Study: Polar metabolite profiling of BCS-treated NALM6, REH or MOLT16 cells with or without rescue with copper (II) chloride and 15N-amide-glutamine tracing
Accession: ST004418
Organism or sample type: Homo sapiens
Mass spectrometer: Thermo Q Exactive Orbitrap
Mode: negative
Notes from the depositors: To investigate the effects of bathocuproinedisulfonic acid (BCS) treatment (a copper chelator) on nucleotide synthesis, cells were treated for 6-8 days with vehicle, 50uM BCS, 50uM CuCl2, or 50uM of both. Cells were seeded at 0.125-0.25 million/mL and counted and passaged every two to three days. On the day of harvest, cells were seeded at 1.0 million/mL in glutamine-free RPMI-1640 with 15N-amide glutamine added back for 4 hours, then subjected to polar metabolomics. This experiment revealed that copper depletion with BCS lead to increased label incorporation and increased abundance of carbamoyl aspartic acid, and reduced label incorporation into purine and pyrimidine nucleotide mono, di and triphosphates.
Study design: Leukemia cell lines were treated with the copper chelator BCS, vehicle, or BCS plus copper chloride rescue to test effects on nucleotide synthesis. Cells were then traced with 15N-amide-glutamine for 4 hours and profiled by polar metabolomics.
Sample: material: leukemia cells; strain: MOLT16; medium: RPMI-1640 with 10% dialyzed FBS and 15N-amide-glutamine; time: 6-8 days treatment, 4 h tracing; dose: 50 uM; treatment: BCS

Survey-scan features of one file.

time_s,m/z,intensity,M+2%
1147,802.737,1.0e6,-
1147,754.083,8.8e5,-
1147,666.282,8.8e5,-
1147,295.406,8.8e5,-
1147,950.687,8.5e5,-
1147,931.694,6.6e5,-
1147,772.246,6.5e5,-
1147,826.732,5.4e5,-
1147,352.863,4.9e5,-
1147,522.864,4.2e5,-
1147,739.761,3.8e5,-
1147,803.070,3.2e5,-
1147,266.930,2.7e5,-
1147,760.752,2.6e5,-
1147,394.852,2.3e5,-
1147,384.876,1.7e5,-
1147,438.866,1.6e5,-
1148,416.900,1.2e6,-
1148,633.296,8.5e5,-
1148,482.872,6.6e5,-
1148,362.892,4.2e5,-
1148,225.970,2.2e5,-
1149,401.370,2.0e6,-
1149,270.943,2.0e6,-
1149,652.790,1.9e6,-
1149,309.952,1.9e6,-
1149,402.873,1.8e6,-
1149,908.707,1.7e6,-
1149,82.975,1.6e6,-
1149,376.907,1.5e6,-
1149,526.830,1.5e6,-
1149,838.057,1.0e6,-
1149,758.754,9.8e5,-
1149,983.673,9.5e5,-
1149,654.789,8.0e5,-
1149,164.979,7.2e5,-
1149,970.683,7.0e5,-
1149,944.021,5.2e5,-
1149,91.640,4.9e5,-
1149,375.923,4.7e5,-
1149,548.831,4.1e5,-
1149,168.963,3.5e5,-
1149,420.865,2.8e5,-
1149,248.896,2.7e5,-
1149,244.964,2.5e5,-
1149,103.414,2.4e5,-
1149,692.783,2.3e5,-
1149,356.905,2.1e5,-
1149,70.313,1.9e5,-
1149,449.862,1.6e5,-
1150,686.278,7.6e5,-
1150,246.899,6.7e5,-
1150,614.802,5.5e5,-
1150,580.313,4.3e5,-
1150,684.108,2.0e5,-
1150,489.854,1.8e5,-
1150,527.331,1.7e5,-
1150,96.989,2.2e6,-
1150,203.988,1.7e6,-
1150,877.709,1.6e6,-
1150,897.705,1.5e6,-
1150,480.854,1.0e6,-
1150,277.925,9.5e5,-
1150,613.299,9.2e5,-
1150,683.440,7.8e5,-
1150,739.260,7.3e5,-
1150,732.093,7.0e5,-
1150,508.836,6.1e5,-
1150,666.783,5.8e5,-
1150,792.242,4.9e5,-
1150,898.207,4.6e5,-
1150,226.019,4.3e5,-
1150,966.012,3.8e5,-
1150,116.964,3.3e5,-
1150,454.352,3.0e5,-
1150,838.725,3.0e5,-
1150,150.964,2.5e5,-
1150,895.703,2.3e5,-
1150,182.924,2.2e5,-
1150,408.884,2.0e5,-
1150,73.978,1.9e5,-
1150,356.886,1.6e5,-
1151,400.890,4.1e5,-
1151,336.901,1.8e6,-
1151,825.730,1.3e6,-
1151,719.264,1.0e6,-
1151,171.962,8.0e5,-
1151,256.927,8.0e5,-
1151,188.931,4.7e5,-
1151,686.778,4.5e5,-
1151,825.229,4.1e5,-
1151,402.885,3.8e5,-
1151,294.918,3.8e5,-
1151,458.828,3.7e5,-
1151,932.696,3.6e5,-
1151,378.887,2.8e5,-
1151,697.106,1.9e5,-
1151,83.726,1.6e5,-
1151,271.946,1.5e5,-
1153,580.814,3.4e5,-
1153,590.816,1.5e5,-
1153,164.966,1.4e6,-
1153,228.923,8.2e5,-
1153,895.369,7.4e5,-
1153,124.973,4.9e5,-
1153,124.003,4.8e5,-
1153,633.796,4.3e5,-
1153,246.943,2.6e5,-
1153,334.732,2.3e5,-
1153,334.870,2.2e5,-
1153,369.386,2.1e5,-
1153,73.728,1.6e5,-
1153,417.862,1.5e5,-
1154,162.955,8.6e5,-
1154,873.379,8.0e5,-
1154,134.975,6.8e5,-
1154,162.906,5.5e5,-
1154,228.840,4.7e5,-
1154,845.225,3.9e5,-
1154,122.933,2.7e5,-
1154,294.768,2.6e5,-
1154,188.871,2.4e5,-
1154,400.653,2.1e5,-
1154,103.414,2.1e5,-
1154,944.356,1.9e5,-
1154,412.887,1.4e5,-
1154,354.893,1.3e5,-
1156,163.996,4.8e5,-
1156,315.402,3.8e5,-
1156,873.712,3.4e5,-
1156,306.922,2.8e5,-
1156,335.398,2.5e5,-
1156,386.881,1.7e5,-
1157,162.967,9.5e5,-
1157,789.405,8.6e5,-
1157,228.910,1.7e5,-
1158,478.858,1.4e5,-
1159,167.962,4.9e5,-
1159,228.842,3.1e5,-
1159,229.027,2.5e5,-
1159,335.062,1.7e5,-
1160,162.955,7.2e5,-
1160,228.923,4.3e5,-
1160,124.003,4.1e5,-
1160,895.704,3.9e5,-
1160,122.965,3.0e5,-
1160,825.061,2.7e5,-
1160,334.914,2.6e5,-
1160,984.176,2.4e5,-
1160,200.959,1.9e5,-
1160,122.933,1.8e5,-
1162,838.391,3.1e5,-
1162,789.738,2.8e5,-
1162,860.382,2.6e5,-
1162,931.192,2.2e5,-
1162,140.935,1.8e5,-
1163,163.018,2.8e5,-
1163,123.006,1.6e5,-
1163,940.690,1.6e5,-
1163,180.960,1.3e5,-
1163,146.988,1.3e5,-
1165,228.948,1.5e5,-
1166,979.343,2.5e5,-
1166,122.965,2.4e5,-
1166,873.713,1.9e5,-
1166,188.932,1.9e5,-
1166,896.038,1.7e5,-
1166,966.347,1.5e5,-
1167,99.009,4.0e5,-
1167,163.016,2.4e5,-
1167,767.748,1.4e5,-
1169,803.070,1.7e5,-
1169,845.726,1.3e5,-
1170,909.035,1.7e5,-
1170,984.174,1.4e5,-
1178,878.709,1.8e5,-
1178,905.692,1.6e5,-
1178,843.382,1.5e5,-
1179,726.749,3.6e5,-
1179,693.763,3.0e5,-
1179,746.746,3.0e5,-
1179,832.713,2.3e5,-
1179,779.731,2.3e5,-
1179,799.728,2.2e5,-
1179,852.713,1.9e5,-
1181,620.785,3.3e5,-
1181,587.799,1.8e5,-
1181,375.870,4.9e5,-
1181,673.767,4.2e5,-
1181,640.781,3.5e5,-
1181,567.802,3.0e5,-
1181,946.665,2.9e5,-
1181,885.696,1.6e5,-
1181,807.714,1.5e5,-
1181,787.718,1.5e5,-
1181,461.838,1.3e5,-
1182,408.856,6.8e5,-
1182,628.772,5.4e5,8
1182,840.701,4.9e5,-
1182,734.736,3.5e5,-
1182,99.009,3.4e5,-
1182,754.732,2.3e5,-
1182,681.754,2.1e5,-
1182,701.750,2.0e5,-
1182,648.768,2.0e5,-
1182,595.786,1.9e5,-
1184,355.874,5.0e5,-
1184,562.800,2.7e5,14
1184,575.790,1.8e5,-
1184,456.835,7.4e5,7
1184,522.807,4.9e5,-
1184,856.675,3.0e5,-
1184,962.639,1.7e5,-
1184,689.741,1.7e5,-
1184,656.755,1.6e5,-
1184,742.721,1.4e5,-
1185,416.843,1.6e6,5
1185,383.857,2.0e5,-
1185,636.759,1.9e5,-
1185,603.773,1.3e5,-
1185,350.871,1.4e6,5
1185,578.774,2.1e5,-
1185,750.710,2.0e5,-
1185,697.728,1.4e5,-
1187,310.878,1.6e6,7
1187,363.861,2.3e5,-
1187,644.746,3.6e5,9
1187,872.648,1.9e5,-
1187,246.905,1.9e5,-
1187,766.684,1.7e5,-
1187,371.847,1.5e5,-
1187,978.614,1.4e5,-
1187,611.760,1.4e5,-
1187,284.899,1.3e5,-
1188,472.809,5.0e5,16
1188,538.781,3.5e5,14
1188,424.830,2.8e5,-
1188,594.748,1.7e5,-
1188,432.817,1.0e6,14
1188,660.720,2.5e5,16
1188,888.623,1.3e5,-
1190,554.755,3.1e5,24
1191,676.694,1.6e5,35
1191,440.804,1.6e5,-
1193,798.632,1.3e5,-
